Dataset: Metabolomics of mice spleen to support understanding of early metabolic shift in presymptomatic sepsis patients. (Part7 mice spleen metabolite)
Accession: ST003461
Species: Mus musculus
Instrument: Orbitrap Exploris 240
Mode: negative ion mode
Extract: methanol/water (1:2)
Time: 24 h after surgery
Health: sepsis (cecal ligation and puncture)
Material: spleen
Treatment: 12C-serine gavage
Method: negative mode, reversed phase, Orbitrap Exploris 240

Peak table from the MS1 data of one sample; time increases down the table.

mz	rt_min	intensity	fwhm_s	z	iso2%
543.108	5.80	3.5e5	3	1	-
306.992	5.80	2.3e5	3	-	-
271.015	5.80	2.1e5	3	-	-
88.040	5.80	2.0e5	3	-	-
583.150	5.80	1.8e5	3	-	-
372.139	5.80	1.5e5	3	-	-
350.172	5.80	1.5e5	3	-	-
308.000	5.80	1.4e5	3	-	-
393.040	5.80	1.4e5	3	-	-
337.034	5.80	1.2e5	3	-	-
378.036	5.80	1.1e5	3	-	-
343.976	5.80	1.1e5	3	-	-
345.973	5.80	9.8e4	3	-	-
376.037	5.80	9.0e4	3	-	-
351.078	5.80	8.7e4	3	-	-
349.102	5.80	8.7e4	3	-	-
317.021	5.80	8.2e4	3	-	-
318.113	5.80	8.1e4	3	-	-
327.002	5.80	7.3e4	3	-	-
403.021	5.80	6.1e4	3	-	-
548.158	5.80	6.1e4	3	-	-
328.152	5.80	6.0e4	3	-	-
308.989	5.80	5.8e4	3	-	-
236.106	5.80	5.5e4	3	-	-
288.156	5.80	5.4e4	3	-	-
382.980	5.80	5.3e4	3	-	-
560.114	5.81	4.0e5	3	-	-
382.101	5.81	3.3e5	3	-	-
570.142	5.81	3.2e5	3	1	-
335.034	5.81	2.5e5	3	-	-
334.026	5.81	2.0e5	4	-	-
331.141	5.81	2.0e5	3	-	-
377.183	5.81	2.0e5	3	-	-
325.005	5.81	1.8e5	3	-	-
562.111	5.81	1.4e5	3	-	-
303.096	5.81	1.2e5	3	-	-
323.998	5.81	1.1e5	3	-	-
480.964	5.81	9.4e4	3	-	-
368.007	5.81	7.5e4	3	-	-
448.019	5.81	6.0e4	3	-	-
393.009	5.81	5.7e4	3	-	-
398.183	5.82	2.4e5	5	-	-
925.030	5.82	2.0e5	3	2	-
374.981	5.82	2.0e5	3	-	-
385.010	5.82	1.7e5	3	1	-
392.035	5.82	1.4e5	3	-	-
386.204	5.82	1.1e5	3	-	-
948.032	5.82	1.0e5	3	-	-
382.006	5.82	9.0e4	3	-	-
316.152	5.82	7.7e4	3	-	-
274.141	5.82	7.1e4	3	-	-
361.105	5.82	5.5e4	3	-	-
348.159	5.82	5.2e4	3	-	-
332.031	5.83	4.3e5	3	-	-
322.003	5.83	2.6e5	3	-	-
286.177	5.83	2.6e5	5	1	-
402.178	5.83	1.6e5	3	-	-
226.120	5.83	8.9e4	2	-	-
400.170	5.83	8.1e4	5	-	-
917.533	5.83	7.2e4	3	-	-
478.129	5.84	3.1e5	3	-	-
355.987	5.84	2.8e5	3	-	-
345.958	5.84	1.2e5	3	-	-
526.129	5.84	8.0e4	3	-	-
357.984	5.84	7.9e4	3	-	-
320.010	5.84	6.7e4	3	-	-
398.155	5.84	5.4e4	5	-	-
522.142	5.85	4.0e5	2	-	-
227.104	5.85	3.9e5	3	-	-
130.087	5.85	2.2e5	4	-	-
476.136	5.85	2.2e5	3	-	-
488.158	5.85	2.2e5	3	-	-
321.018	5.85	1.3e5	3	-	-
437.241	5.85	1.1e5	3	-	-
585.210	5.85	7.7e4	4	-	-
575.182	5.85	7.6e4	3	-	-
286.102	5.85	7.2e4	3	-	-
300.041	5.86	4.1e5	4	-	-
202.122	5.86	3.9e5	3	-	-
457.175	5.86	3.8e5	3	-	-
326.997	5.86	3.6e5	3	-	-
342.052	5.86	3.4e5	3	-	-
269.112	5.86	3.3e5	3	-	-
318.149	5.86	2.9e5	3	-	-
490.149	5.86	2.6e5	3	-	-
284.047	5.86	2.5e5	3	-	-
425.239	5.86	2.3e5	3	-	-
459.176	5.86	2.1e5	3	-	-
486.294	5.86	2.0e5	3	-	-
290.013	5.86	1.9e5	3	-	-
328.994	5.86	1.8e5	3	-	-
500.178	5.86	1.8e5	3	-	-
344.051	5.86	1.6e5	3	-	-
237.101	5.86	1.5e5	3	-	-
227.121	5.86	1.4e5	3	-	-
317.093	5.86	1.4e5	3	-	-
315.118	5.86	1.3e5	3	-	-
570.161	5.86	1.1e5	3	-	-
245.131	5.86	1.1e5	3	-	-
369.037	5.86	1.1e5	3	-	-
118.993	5.86	9.4e4	112	-	-
342.167	5.86	9.4e4	5	-	-
359.024	5.86	9.4e4	3	-	-
203.087	5.86	9.3e4	3	-	-
323.994	5.86	7.9e4	2	-	-
331.082	5.86	7.8e4	3	-	-
371.230	5.86	7.7e4	3	-	-
337.099	5.86	7.6e4	3	-	-
348.995	5.86	7.5e4	3	-	-
329.983	5.86	6.5e4	3	-	-
305.045	5.86	6.0e4	3	-	-
292.010	5.86	5.7e4	3	-	-
350.003	5.86	5.5e4	3	-	-
318.039	5.86	5.4e4	3	-	-
259.083	5.86	5.2e4	3	-	-
688.310	5.87	4.6e5	2	-	-
233.096	5.87	4.1e5	3	-	-
446.980	5.87	2.1e5	3	-	-
305.081	5.87	1.2e5	3	-	-
458.980	5.87	9.7e4	3	-	-
414.034	5.87	7.0e4	4	-	-
436.951	5.87	6.7e4	3	-	-
443.214	5.87	5.4e4	3	-	-
274.859	5.87	5.2e4	51	-	-
345.128	5.88	4.7e5	3	1	-
516.189	5.88	2.3e5	2	-	-
524.152	5.88	1.9e5	3	1	-
532.184	5.88	1.7e5	3	-	-
331.060	5.88	1.4e5	3	-	-
176.039	5.88	8.7e4	3	-	-
299.122	5.88	8.6e4	3	-	-
420.210	5.90	3.3e5	3	-	-
395.188	5.90	2.1e5	2	1	-
357.214	5.90	1.9e5	3	-	-
322.020	5.90	1.9e5	3	-	-
356.000	5.90	1.9e5	3	-	-
589.357	5.90	1.5e5	3	-	-
403.220	5.90	1.4e5	3	-	-
357.997	5.90	1.3e5	3	-	-
321.031	5.90	1.3e5	3	-	-
552.166	5.90	1.1e5	3	-	-
338.149	5.90	8.8e4	4	-	-
357.007	5.90	8.8e4	3	-	-
846.376	5.90	6.5e4	3	-	-
359.006	5.90	6.1e4	3	-	-
328.057	5.90	5.4e4	3	-	-
279.084	5.91	4.3e5	3	-	-
102.949	5.91	3.1e5	13	-	-
391.199	5.91	1.0e5	3	-	-
331.178	5.91	9.2e4	3	-	-
92.920	5.91	7.6e4	11	-	-
416.165	5.91	7.0e4	3	-	-
298.177	5.91	6.7e4	5	-	-
511.793	5.91	5.5e4	6	-	-
160.842	5.92	3.4e5	11	-	-
215.869	5.92	2.9e5	5	-	-
125.873	5.92	2.6e5	5	-	-
180.900	5.92	2.4e5	16	-	-
126.881	5.92	2.2e5	16	-	-
227.894	5.92	2.1e5	5	-	-
430.181	5.92	1.8e5	3	-	-
229.874	5.92	1.8e5	6	-	-
134.865	5.92	1.7e5	9	-	-
127.870	5.92	1.5e5	5	-	-
211.918	5.92	1.5e5	6	-	-
172.868	5.92	1.4e5	11	-	-
352.164	5.92	1.4e5	3	-	-
164.836	5.92	1.3e5	6	-	-
424.007	5.92	1.3e5	3	-	-
326.830	5.92	1.1e5	9	-	-
219.845	5.92	1.0e5	5	-	-
167.928	5.92	9.8e4	5	-	-
413.978	5.92	9.1e4	3	-	-
207.837	5.92	8.7e4	4	-	-
197.902	5.92	8.0e4	5	-	-
205.840	5.92	7.9e4	5	-	-
257.914	5.92	7.1e4	15	-	-
221.843	5.92	6.3e4	5	-	-
231.871	5.92	6.3e4	8	-	-
123.902	5.92	5.8e4	6	-	-
163.929	5.92	5.6e4	9	-	-
162.839	5.93	3.6e5	9	-	-
217.866	5.93	1.8e5	5	-	-
170.871	5.93	1.8e5	16	-	-
137.899	5.93	1.7e5	10	-	-
128.878	5.93	1.6e5	11	-	-
256.955	5.93	9.9e4	26	-	-
157.872	5.93	9.6e4	8	-	-
182.897	5.93	8.3e4	18	-	-
248.887	5.93	7.8e4	5	-	-
170.833	5.93	7.6e4	6	-	-
193.877	5.93	7.6e4	7	-	-
189.858	5.93	6.9e4	7	-	-
238.858	5.93	6.4e4	7	-	-
149.887	5.93	6.0e4	8	-	-
732.289	5.93	5.8e4	3	-	-
311.107	5.94	3.5e5	3	1	-
284.125	5.94	3.3e5	3	1	-
343.130	5.94	3.0e5	3	1	-
239.903	5.94	1.7e5	16	-	-
